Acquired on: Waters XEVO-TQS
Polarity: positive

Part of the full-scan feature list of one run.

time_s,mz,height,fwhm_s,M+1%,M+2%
384,395.943,5.4e7,8,-,-
384,263.043,5.0e7,8,-,-
384,263.169,4.9e7,8,-,-
384,263.106,4.7e7,8,-,-
384,303.564,4.2e7,58,-,-
384,244.452,4.2e7,16,-,-
384,262.791,4.0e7,8,-,-
384,378.047,3.7e7,8,-,-
386,395.691,4.8e7,8,-,-
388,94.642,1.3e8,10,-,-
388,261.405,1.3e8,22,39,-
388,95.335,1.3e8,8,-,-
388,143.741,1.3e8,8,-,-
388,143.678,1.3e8,8,-,-
388,143.552,1.3e8,8,-,-
388,94.578,1.3e8,8,-,-
388,261.468,1.1e8,22,54,-
388,260.459,9.0e7,22,-,-
388,125.463,8.9e7,8,-,-
388,261.531,7.3e7,20,-,-
388,261.657,4.9e7,18,-,-
390,261.594,6.1e7,20,-,-
390,262.224,5.7e7,18,-,-
390,262.035,5.3e7,18,-,-
390,262.161,5.3e7,26,-,-
390,262.098,5.1e7,20,-,-
390,262.287,5.0e7,18,-,-
390,261.720,4.8e7,18,-,-
390,458.890,3.8e7,12,-,-
390,459.142,3.6e7,12,-,-
392,334.630,2.9e7,12,-,-
394,298.459,4.9e7,8,-,-
394,299.341,4.8e7,8,-,-
394,358.828,4.8e7,16,-,-
396,359.080,5.0e7,16,-,-
398,317.616,1.3e8,10,-,-
398,317.553,1.3e8,10,-,-
398,318.309,1.2e8,8,-,-
398,317.490,1.2e8,10,-,-
398,317.427,9.8e7,10,-,-
